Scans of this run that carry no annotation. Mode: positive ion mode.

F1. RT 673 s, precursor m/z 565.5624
158.9556(16%)
174.1311(16%)
264.2598(43%)
282.2719(100%)
284.2849(20%)
310.3036(40%)
311.3063(17%)
327.3286(25%)
448.7235(16%)
563.6153(16%)

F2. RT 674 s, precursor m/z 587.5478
90.9551(14%)
123.1040(15%)
176.0550(14%)
190.0028(14%)
200.9335(14%)
226.9436(25%)
250.7944(16%)
434.1685(16%)
565.9058(14%)
587.5474(100%)

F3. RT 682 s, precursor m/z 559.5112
90.9628(18%)
98.8999(23%)
120.9628(25%)
151.1324(19%)
162.0347(18%)
218.9097(35%)
226.9455(24%)
300.8071(21%)
423.9652(21%)
559.5148(100%)

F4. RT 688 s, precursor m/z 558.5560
162.0373(17%)
216.9153(38%)
226.9430(43%)
242.8526(19%)
249.9424(18%)
266.8482(21%)
269.9586(17%)
388.8079(17%)
449.8455(19%)
558.5554(100%)

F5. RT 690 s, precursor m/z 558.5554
177.1189(12%)
234.0207(12%)
282.3123(12%)
286.0389(12%)
310.3385(12%)
340.2954(13%)
352.7765(12%)
352.8893(17%)
379.8708(13%)
558.5577(100%)

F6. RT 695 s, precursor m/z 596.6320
226.9389(20%)
254.2713(31%)
282.3074(37%)
283.3147(21%)
310.3006(19%)
490.5309(21%)
492.5453(100%)
493.5497(31%)
510.5474(21%)
596.6343(23%)

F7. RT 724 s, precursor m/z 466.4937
95.0759(15%)
190.0085(13%)
216.9105(26%)
268.0314(12%)
272.9685(12%)
280.9915(13%)
309.3172(18%)
321.1407(13%)
442.1625(13%)
466.4969(100%)

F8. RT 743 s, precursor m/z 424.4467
88.0673(14%)
102.0744(15%)
152.9816(19%)
162.0365(14%)
165.1208(14%)
184.8803(14%)
195.9563(16%)
200.1923(25%)
228.2205(23%)
424.4464(100%)

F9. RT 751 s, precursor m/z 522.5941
116.0582(19%)
203.1033(15%)
208.8811(16%)
264.2625(25%)
298.3461(21%)
320.1432(15%)
393.1699(15%)
501.7554(14%)
520.5772(22%)
522.5924(100%)

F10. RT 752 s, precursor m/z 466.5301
103.9918(9%)
110.0444(13%)
130.8660(9%)
239.1361(10%)
242.2759(14%)
271.1055(10%)
339.2544(9%)
353.2027(9%)
410.1815(9%)
466.5299(100%)

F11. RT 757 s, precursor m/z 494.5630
190.8863(4%)
216.9250(3%)
242.2733(4%)
245.9790(3%)
254.2802(4%)
255.2819(3%)
336.7697(4%)
378.0987(3%)
421.2147(3%)
494.5636(100%)

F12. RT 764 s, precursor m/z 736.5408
87.0813(16%)
165.0956(17%)
184.0599(100%)
216.9154(29%)
226.9374(21%)
258.8514(14%)
460.1015(15%)
663.4532(14%)
668.9999(15%)
734.5532(14%)

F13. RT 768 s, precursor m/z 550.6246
218.9085(13%)
226.9462(14%)
249.9636(11%)
284.2917(12%)
298.1367(15%)
300.9339(12%)
340.9335(12%)
397.2881(11%)
508.5348(11%)
550.6255(100%)

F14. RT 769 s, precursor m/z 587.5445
107.9500(12%)
134.9873(13%)
158.9480(19%)
189.0856(13%)
199.1617(13%)
215.0984(12%)
255.2814(13%)
268.9070(12%)
379.1269(13%)
587.5438(100%)

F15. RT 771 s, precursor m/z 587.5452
133.0858(20%)
200.9389(14%)
216.9080(16%)
226.9397(20%)
313.0189(21%)
315.1186(14%)
328.0084(15%)
480.5164(14%)
494.5665(14%)
587.5460(100%)

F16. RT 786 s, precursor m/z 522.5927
103.9900(13%)
133.9985(17%)
184.8725(15%)
191.8903(17%)
218.9060(14%)
283.1651(12%)
465.3063(16%)
513.8831(16%)
520.5723(16%)
522.5919(100%)

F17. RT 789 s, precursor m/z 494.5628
113.1149(7%)
162.9924(8%)
182.8934(9%)
184.8760(8%)
242.2793(7%)
282.3157(7%)
321.1795(7%)
330.1119(7%)
380.1265(10%)
494.5640(100%)

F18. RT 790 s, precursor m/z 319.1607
173.1095(17%)
213.1022(66%)
236.0976(25%)
236.1208(18%)
237.1050(69%)
262.1081(17%)
263.1132(18%)
278.1293(34%)
279.1353(18%)
319.1595(100%)

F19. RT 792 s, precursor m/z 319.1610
189.8794(11%)
197.0688(10%)
213.0625(10%)
213.1029(49%)
230.0688(11%)
236.0958(13%)
237.1010(32%)
261.1030(12%)
278.1290(30%)
319.1600(100%)

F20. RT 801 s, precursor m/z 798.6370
184.0621(100%)
185.0668(22%)
420.0481(19%)
422.0549(16%)
436.1711(13%)
655.5710(14%)
714.5869(15%)
794.5980(16%)
796.6041(18%)
798.6453(15%)

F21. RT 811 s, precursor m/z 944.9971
115.0707(43%)
168.0539(45%)
219.1320(40%)
235.1043(61%)
384.8810(43%)
442.3326(49%)
581.1865(45%)
744.3722(44%)
744.9418(43%)
944.9904(100%)

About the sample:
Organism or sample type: Homo sapiens
MS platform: maXis
Method: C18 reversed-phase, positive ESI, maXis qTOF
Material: sputum
Dataset: Cross Sectional CF Sputum Samples
